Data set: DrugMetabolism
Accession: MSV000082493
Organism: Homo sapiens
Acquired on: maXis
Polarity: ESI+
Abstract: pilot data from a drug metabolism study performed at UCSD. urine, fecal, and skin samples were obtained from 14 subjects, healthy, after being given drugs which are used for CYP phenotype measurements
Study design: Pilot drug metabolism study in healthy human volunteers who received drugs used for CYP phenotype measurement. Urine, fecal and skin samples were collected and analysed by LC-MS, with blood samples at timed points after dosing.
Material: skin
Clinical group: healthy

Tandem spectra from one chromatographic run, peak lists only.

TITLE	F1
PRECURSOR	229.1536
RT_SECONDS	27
#m/z;intensité
229.1531;100
212.0874;5
210.1270;4
210.0902;8
205.9957;5
198.0131;6
195.1005;4
191.0295;5
189.0447;5
188.9929;4
184.0574;17
175.9931;4
171.0618;4
168.0718;6
167.0598;4
149.0584;12
149.0068;4
142.0870;4
135.9435;4
131.9727;7
105.0272;5
86.0547;4

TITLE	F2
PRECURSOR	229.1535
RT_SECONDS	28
#m/z;intensité
229.1532;100
225.0154;4
218.9931;5
211.1222;7
210.1401;4
210.1063;5
200.9961;4
185.9720;5
185.0614;4
184.9702;4
184.0598;13
171.0536;4
169.9521;3
167.9699;3
149.0562;17
149.0058;4
145.9296;4
138.0519;5
133.0269;6
125.0206;4
113.0862;4

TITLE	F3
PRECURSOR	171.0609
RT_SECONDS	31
#m/z;intensité
171.0619;100
160.0805;9
153.0905;4
150.0107;5
145.0140;7
140.0232;7
133.9925;7
133.0298;9
126.0523;8
113.0168;7
112.0689;7
112.0247;8
109.0240;8
105.0142;8
99.0428;9
97.0635;8
93.0626;6
93.0153;8
90.9410;7
83.0406;7

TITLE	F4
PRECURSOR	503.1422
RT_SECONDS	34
#m/z;intensité
503.1370;100
463.1577;7
430.9723;7
428.8946;6
399.9453;9
387.0573;7
378.3422;9
366.9455;6
357.8963;9
356.9906;6
351.0721;7
341.0806;11
304.1532;7
302.0428;7
299.1161;7
299.0495;6
290.0328;6
288.9778;10
270.9708;10
267.0514;6
209.0455;7
138.0475;9

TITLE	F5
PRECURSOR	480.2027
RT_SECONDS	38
#m/z;intensité
438.9769;5
435.0316;8
422.4229;6
395.8734;4
393.0522;5
347.0852;5
347.0038;7
337.1012;42
325.0131;6
322.0114;6
308.0746;5
267.1276;4
262.0154;6
249.1367;6
249.0055;6
248.9164;6
219.0392;6
185.9525;6
167.0904;16
166.0854;100
121.0823;5
120.0755;34

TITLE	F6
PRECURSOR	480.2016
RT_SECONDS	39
#m/z;intensité
433.1783;7
406.2520;6
404.1211;6
382.0052;6
366.9723;7
338.1008;17
337.1079;53
315.9648;6
274.1478;6
267.0541;10
247.0498;5
237.0847;6
234.0862;7
191.0051;6
171.1070;13
167.0884;21
166.0867;100
166.0579;12
157.0497;8
150.0535;5
149.0546;19
120.0792;32

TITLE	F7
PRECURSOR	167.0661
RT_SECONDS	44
#m/z;intensité
167.0659;100
162.0041;4
149.0939;5
149.0491;7
149.0161;4
145.0051;6
143.9973;6
125.9803;5
120.0782;17
105.0295;5
102.9699;6
100.9887;4
93.0648;4
85.0611;5
84.9553;16

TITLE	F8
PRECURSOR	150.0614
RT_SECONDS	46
#m/z;intensité
150.0601;66
131.9968;14
126.0396;19
111.0040;16
105.0301;100

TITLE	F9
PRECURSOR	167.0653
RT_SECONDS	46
#m/z;intensité
167.0662;100
165.0282;7
155.0282;7
151.0977;11
148.0723;7
145.0386;9
144.9763;7
127.0390;10
125.9550;5
120.0789;10
118.9400;8
105.0279;5
95.0831;11
84.9550;22

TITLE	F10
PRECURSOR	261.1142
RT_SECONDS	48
#m/z;intensité
261.1115;100
258.9583;6
220.9959;8
220.9218;6
218.9619;5
216.1203;6
203.0574;6
201.0778;7
197.1263;8
185.9688;6
171.0222;8
170.0468;5
164.9856;10
139.0357;7
134.9746;7
121.1005;7

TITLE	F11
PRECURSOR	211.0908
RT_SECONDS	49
#m/z;intensité
211.0891;17
206.9523;8
200.0011;6
193.1217;9
183.0640;14
178.0522;7
163.9422;10
150.0581;14
149.0911;5
149.0574;100
145.0331;7
133.0714;11
123.0406;10
112.0234;10
105.0289;29
80.9416;6

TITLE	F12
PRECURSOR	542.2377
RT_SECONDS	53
#m/z;intensité
339.1092;5
338.1083;22
337.1047;100
228.1215;20
